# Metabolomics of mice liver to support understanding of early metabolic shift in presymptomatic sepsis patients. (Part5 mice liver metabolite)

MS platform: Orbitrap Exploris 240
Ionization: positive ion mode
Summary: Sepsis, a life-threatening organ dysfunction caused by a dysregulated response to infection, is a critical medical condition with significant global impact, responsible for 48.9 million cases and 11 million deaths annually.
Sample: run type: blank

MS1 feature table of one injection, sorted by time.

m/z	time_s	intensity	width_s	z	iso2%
112.039	510	7.8e4	6	-	-
246.862	510	7.7e4	18	-	-
186.185	511	3.3e5	3	-	-
294.206	511	4.1e5	4	-	-
315.135	511	3.8e5	4	-	-
320.243	511	3.4e5	6	-	-
103.075	511	1.5e5	10	-	-
327.253	511	1.3e5	11	-	-
215.164	511	9.4e4	7	-	-
699.266	511	9.4e4	29	-	-
367.246	512	1.8e5	4	-	-
335.220	512	1.2e5	4	-	-
175.112	512	1.2e5	3	-	-
366.865	512	9.3e4	25	-	-
163.075	512	9.0e4	3	-	-
478.322	512	8.2e4	3	-	-
587.366	512	7.1e4	7	-	-
114.066	512	6.9e4	15	-	-
136.990	512	6.4e4	8	-	-
359.242	512	6.2e4	3	-	-
230.211	513	4.3e5	4	-	-
594.396	513	1.9e5	3	-	-
313.237	513	1.3e5	6	-	-
495.224	513	6.2e4	10	-	-
253.214	513	2.8e5	8	-	-
115.075	513	9.6e4	28	-	-
281.173	513	9.5e4	6	-	-
395.364	513	8.4e4	3	-	-
175.090	513	8.1e4	22	-	-
244.191	513	7.9e4	3	-	-
163.148	514	7.8e4	5	-	-
272.258	514	7.2e4	7	-	-
285.206	514	6.3e4	9	-	-
559.343	515	1.0e5	4	-	-
537.330	515	1.0e5	3	-	-
258.214	515	7.4e4	3	-	-
241.216	516	1.9e5	22	-	-
221.190	516	7.0e4	6	-	-
168.919	517	1.1e5	42	-	-
125.032	517	7.7e4	19	-	-
131.070	517	7.1e4	5	-	-
149.961	517	7.5e4	7	-	-
139.075	517	7.0e4	15	-	-
127.112	517	6.1e4	5	-	-
661.312	517	5.8e4	7	-	-
279.195	518	1.4e5	5	-	-
533.395	518	1.0e5	3	-	-
313.329	518	8.2e4	12	-	-
512.795	518	8.0e4	19	-	-
143.070	518	6.0e4	5	-	-
323.916	518	5.9e4	7	-	-
247.167	519	2.2e5	3	-	-
415.211	519	9.6e4	8	-	-
255.122	519	1.6e5	4	-	-
337.246	519	1.5e5	6	-	-
70.065	519	7.9e4	11	-	-
354.270	519	6.5e4	7	-	-
73.969	519	6.0e4	4	-	-
316.321	520	2.1e5	3	-	-
233.190	520	9.6e4	6	-	-
294.920	520	8.7e4	11	-	-
197.117	520	6.8e4	5	-	-
281.138	521	1.3e5	3	-	-
437.194	521	1.2e5	3	-	-
72.044	521	8.3e4	21	-	-
438.379	521	7.6e4	7	-	-
403.233	521	7.3e4	7	-	-
337.235	521	4.6e5	3	-	-
279.232	521	4.3e5	3	-	-
315.253	521	3.3e5	5	-	-
698.264	521	2.6e5	59	-	-
290.926	521	8.4e4	18	-	-
282.204	521	7.8e4	7	-	-
183.138	521	7.7e4	14	-	-
313.310	521	6.6e4	11	-	-
221.153	521	6.4e4	7	-	-
469.296	521	6.2e4	6	-	-
181.159	522	2.1e5	3	-	-
163.148	522	1.2e5	3	-	-
99.080	522	9.1e4	25	-	-
190.077	523	9.5e4	44	-	-
213.160	523	8.8e4	17	-	-
387.214	523	8.4e4	13	-	-
499.314	523	8.1e4	11	-	-
109.065	523	7.8e4	12	-	-
141.001	523	6.4e4	3	-	-
518.812	523	6.0e4	4	-	-
87.082	523	4.1e5	3	-	-
221.190	523	1.5e5	4	-	-
513.322	523	9.3e4	4	-	-
200.128	523	8.4e4	19	-	-
265.216	523	8.0e4	8	-	-
376.342	523	6.5e4	5	-	-
288.253	524	1.5e5	4	-	-
553.408	524	1.5e5	49	-	-
183.078	524	1.3e5	61	-	-
83.060	524	1.3e5	58	-	-
425.774	524	9.3e4	7	-	-
682.492	524	8.7e4	7	-	-
565.354	524	7.5e4	13	-	-
275.258	524	7.3e4	5	-	-
219.174	525	3.4e5	9	-	-
186.185	525	2.4e5	4	-	-
343.154	525	1.4e5	3	-	-
278.888	525	1.4e5	59	-	-
236.072	525	1.1e5	42	-	-
298.207	525	1.0e5	20	-	-
84.081	525	9.4e4	23	-	-
279.204	525	3.5e5	3	-	-
163.075	525	3.3e5	4	-	-
654.332	525	7.5e4	3	-	-
600.698	525	6.6e4	12	-	-
98.984	526	3.5e5	3	-	-
177.127	526	3.1e5	6	-	-
211.109	526	2.9e5	5	-	-
87.084	526	2.2e5	5	-	-
332.292	526	1.8e5	6	-	-
155.047	526	1.6e5	7	-	-
175.112	526	1.2e5	3	-	-
263.889	526	1.2e5	41	-	-
128.107	526	9.2e4	24	-	-
313.274	527	1.9e5	86	-	-
176.972	527	1.9e5	28	-	-
322.952	527	1.6e5	67	-	-
146.974	527	1.5e5	20	-	-
244.191	527	1.3e5	11	-	-
603.214	528	2.6e5	5	-	-
427.328	528	1.8e5	3	-	-
186.149	528	1.7e5	80	-	-
661.312	528	1.2e5	6	-	-
868.656	528	4.7e5	3	-	-
91.849	528	4.4e5	3	-	-
503.290	528	4.2e5	5	-	-
457.358	528	4.0e5	4	-	-
107.588	528	3.8e5	3	-	-
497.272	528	3.6e5	3	-	-
394.303	528	3.1e5	3	-	-
881.557	528	2.4e5	3	-	-
341.278	528	2.2e5	3	-	-
839.641	528	2.0e5	5	-	-
681.996	528	1.7e5	7	-	-
173.117	528	1.6e5	77	-	-
188.128	528	1.3e5	30	-	-
89.085	528	1.3e5	7	-	-
128.071	528	1.3e5	57	-	-
146.081	528	1.1e5	63	-	-
499.264	529	3.5e5	3	-	-
271.238	529	2.6e5	4	-	-
678.338	529	1.9e5	8	-	-
185.154	529	1.6e5	5	-	-
282.884	529	1.6e5	7	-	-
215.093	529	1.4e5	79	-	-
388.254	529	1.4e5	86	-	-
491.309	529	1.4e5	8	-	-
503.822	529	1.4e5	8	-	-
313.957	529	1.3e5	72	-	-
635.152	530	2.3e5	3	-	-
357.244	530	2.6e5	3	-	-
476.306	530	1.4e5	34	-	-
267.195	530	1.1e5	14	-	-
193.159	530	8.9e4	9	-	-
310.201	531	3.3e5	3	-	-
380.300	531	2.8e5	3	-	-
239.070	531	2.6e5	3	-	-
397.237	531	2.6e5	3	-	-
277.180	531	1.0e5	15	-	-
513.322	531	9.6e4	9	-	-
193.122	531	8.2e4	9	-	-
248.258	532	4.3e5	4	-	-
344.186	532	3.3e5	3	-	-
351.099	532	2.4e5	3	-	-
277.237	532	1.6e5	3	-	-
88.112	532	1.4e5	13	-	-
328.215	532	1.4e5	3	-	-
149.961	532	1.3e5	12	-	-
252.997	532	1.1e5	12	-	-
183.138	532	7.8e4	9	-	-
332.292	532	3.1e5	7	-	-
177.091	532	2.0e5	3	-	-
297.242	532	1.4e5	14	-	-
90.091	532	1.4e5	13	-	-
318.300	532	1.3e5	3	-	-
163.075	532	9.1e4	7	-	-
181.122	532	9.0e4	13	-	-
223.097	533	3.9e5	4	-	-
139.112	533	8.9e4	3	-	-
129.053	534	1.6e5	11	-	-
683.293	534	1.5e5	11	-	-
309.119	534	2.7e5	3	-	-
445.276	534	1.5e5	3	-	-
381.297	535	3.2e5	13	1	-
378.249	535	2.6e5	3	-	-
251.128	535	1.7e5	3	-	-
115.039	535	1.6e5	6	-	-
250.178	535	1.6e5	14	-	-
267.925	535	1.5e5	11	-	-
374.327	535	1.5e5	3	-	-
326.146	535	1.4e5	9	-	-
123.092	535	1.3e5	22	-	-
115.075	535	1.3e5	12	-	-
226.141	535	1.2e5	13	-	-
185.081	535	9.8e4	3	-	-
520.333	535	9.6e4	13	-	-
195.174	535	9.0e4	4	-	-
325.199	535	7.9e4	3	-	-
415.211	535	7.7e4	5	-	-
97.101	535	7.5e4	5	-	-
203.128	536	4.3e5	4	-	-
281.173	536	3.3e5	4	-	-
143.070	536	2.6e5	4	-	-
111.044	536	2.1e5	4	-	-
181.071	536	1.5e5	3	-	-
371.101	536	4.2e5	3	-	-
167.055	536	3.8e5	4	-	-
298.082	536	3.4e5	3	-	-
299.062	536	2.3e5	3	-	-
411.094	536	2.1e5	3	-	-
299.079	536	2.1e5	3	-	-
149.045	536	1.7e5	3	-	-
685.436	536	1.5e5	12	-	-
199.126	536	1.0e5	13	-	-
243.195	536	8.1e4	8	-	-
287.149	537	9.1e4	10	-	-
330.210	538	1.7e5	10	-	-
537.535	538	8.8e4	5	-	-
70.073	538	8.0e4	6	-	-
587.366	538	7.4e4	5	-	-
181.050	538	4.3e5	4	-	-
317.115	538	3.9e5	3	-	-
698.263	538	2.5e5	13	-	-
100.112	538	1.3e5	25	-	-
413.266	538	1.0e5	10	-	-
335.165	538	1.0e5	4	-	-
244.191	538	9.1e4	7	-	-
503.822	538	9.0e4	5	-	-
357.147	538	8.9e4	3	-	-
350.947	538	7.0e4	3	-	-
359.291	539	2.9e5	4	-	-
207.174	539	1.9e5	22	-	-
557.349	539	1.1e5	6	-	-
548.504	539	1.1e5	13	-	-
99.044	539	9.8e4	10	-	-
512.795	539	9.5e4	5	-	-
565.354	539	9.3e4	11	-	-
86.060	539	8.5e4	5	-	-
70.065	539	8.4e4	7	-	-
239.200	539	7.4e4	5	-	-
332.331	540	2.7e5	4	-	-
115.039	540	1.4e5	23	-	-
267.268	540	9.3e4	12	-	-
193.143	540	8.0e4	4	-	-
217.143	540	3.2e5	5	-	-
120.102	540	1.0e5	11	-	-
654.259	540	9.1e4	9	-	-
359.243	541	3.5e5	4	-	-
277.237	541	3.1e5	3	-	-
269.210	541	1.3e5	18	-	-
121.101	541	7.6e4	5	-	-
281.247	542	1.2e5	13	-	-
226.217	542	1.1e5	5	-	-
85.065	542	1.1e5	12	-	-
415.210	542	9.8e4	3	-	-
293.209	542	1.9e5	4	-	-
253.216	542	1.3e5	28	-	-
355.215	544	3.7e5	3	-	-
415.247	544	2.4e5	6	-	-
399.179	544	1.7e5	3	-	-
127.956	544	1.5e5	70	-	-
366.865	544	8.5e4	19	-	-
659.481	544	2.3e5	15	2	-
183.174	544	2.0e5	5	-	-
316.321	544	2.0e5	3	-	-
163.112	544	1.7e5	8	-	-
410.292	544	1.4e5	3	-	-
168.919	544	1.1e5	18	-	-
375.255	545	4.0e5	4	-	-
406.297	545	3.2e5	5	-	-
727.478	545	2.6e5	3	-	-
411.253	545	1.8e5	5	-	-
538.144	545	1.7e5	3	-	-
394.316	545	1.6e5	3	-	-
396.241	545	1.6e5	5	-	-
356.248	545	1.3e5	3	-	-
422.348	545	1.2e5	3	-	-
153.091	545	1.2e5	23	-	-
211.133	545	9.8e4	19	-	-
131.070	546	2.4e5	3	-	-
117.091	546	1.2e5	17	-	-
98.096	546	9.6e4	20	-	-
747.612	546	2.3e5	5	-	-
332.860	546	1.1e5	17	-	-
175.090	546	1.1e5	18	-	-
85.065	546	1.0e5	7	-	-
89.071	546	9.4e4	4	-	-
460.780	547	1.3e5	24	-	-
791.145	547	1.2e5	5	-	-
297.082	548	2.3e5	4	-	-
592.128	548	2.2e5	3	-	-
783.572	548	1.6e5	17	-	-
228.232	548	1.3e5	51	-	-
219.174	548	1.2e5	7	-	-
298.877	548	1.2e5	23	-	-
288.922	548	9.1e4	5	-	-
363.320	548	3.6e5	3	-	-
421.323	548	3.2e5	3	-	-
322.952	548	1.4e5	7	-	-
267.925	548	1.3e5	9	-	-
281.247	548	1.1e5	7	-	-
209.190	548	1.1e5	23	-	-
250.178	550	1.2e5	7	-	-
835.393	550	1.9e5	5	-	-
120.102	550	1.1e5	8	-	-
158.154	550	1.1e5	7	-	-
195.138	550	9.8e4	5	-	-
467.205	551	2.9e5	4	-	-
445.224	551	1.8e5	3	-	-
341.267	551	1.8e5	3	-	-
350.327	551	1.6e5	3	-	-
128.071	551	1.3e5	10	-	-
90.091	551	1.2e5	8	-	-
372.893	551	9.5e4	4	-	-
255.232	552	3.8e5	10	-	-
709.184	552	3.6e5	3	-	-
528.411	552	2.0e5	5	-	-
572.436	552	2.0e5	5	-	-
747.666	552	1.7e5	3	-	-
616.463	552	1.3e5	5	-	-
181.122	552	1.3e5	7	-	-
237.221	552	1.2e5	6	-	-
667.479	552	1.1e5	6	-	-
326.378	552	4.1e5	4	-	-
387.274	552	2.4e5	5	-	-
789.258	552	2.4e5	5	-	-
484.385	552	2.4e5	7	-	-
213.185	552	1.9e5	4	-	-
422.311	552	1.9e5	5	-	-
313.235	552	1.5e5	6	-	-
678.339	552	1.1e5	7	-	-
396.332	553	4.3e5	6	-	-
440.358	553	3.1e5	8	-	-
107.085	553	1.1e5	6	-	-
241.216	553	1.1e5	7	-	-
654.260	553	9.8e4	7	-	-
179.107	553	9.8e4	5	-	-
413.266	553	9.8e4	6	-	-
746.826	553	3.1e5	11	-	-
749.349	553	2.5e5	5	-	-
945.574	553	2.2e5	7	-	-
226.141	553	1.2e5	7	-	-
787.758	554	4.3e5	8	3	-
787.704	554	3.4e5	5	-	-
709.635	554	1.9e5	10	-	-
331.002	554	1.5e5	24	-	-
444.807	554	1.2e5	7	-	-
709.235	555	4.7e5	10	-	-
834.038	555	4.6e5	5	-	-
834.450	555	4.3e5	10	-	-
834.510	555	4.0e5	7	-	-
788.259	555	3.5e5	12	-	-
789.091	555	3.4e5	8	-	-
415.210	555	3.4e5	5	-	-
710.333	555	2.4e5	12	-	-
377.254	555	1.9e5	3	-	-
746.881	555	4.5e5	4	-	-
945.309	555	4.2e5	7	-	-
109.101	555	4.0e5	7	-	-
709.434	555	3.5e5	14	1	-
834.567	555	3.5e5	7	1	-
789.314	555	3.0e5	4	-	-
747.614	555	2.7e5	6	-	-
945.241	555	2.4e5	8	-	-
835.743	555	2.4e5	5	-	-
837.625	555	2.3e5	5	-	-
337.216	555	1.9e5	3	-	-
394.329	555	1.8e5	3	-	-
945.507	555	1.7e5	5	-	-
315.234	555	1.7e5	3	-	-
85.101	555	1.3e5	22	-	-
95.086	556	4.5e5	6	-	-
574.449	556	4.4e5	3	-	-
201.185	556	4.0e5	3	-	-
301.218	556	3.9e5	4	-	-
323.200	556	3.7e5	4	-	-
747.825	556	3.5e5	5	-	-
372.347	556	2.8e5	3	-	-
790.869	556	2.7e5	4	-	-
746.297	556	2.7e5	5	-	-
886.226	556	2.4e5	11	-	-
886.165	556	2.3e5	7	-	-
790.975	556	1.9e5	4	-	-
784.144	556	1.8e5	6	-	-
385.292	557	4.3e5	3	-	-
834.216	557	4.2e5	7	-	-
886.543	557	3.9e5	8	-	-
945.441	557	3.7e5	3	-	-
886.352	557	3.1e5	7	-	-
306.264	557	2.8e5	5	-	-
788.313	557	2.5e5	7	-	-
791.030	557	2.3e5	7	-	-
945.377	557	2.3e5	7	-	-
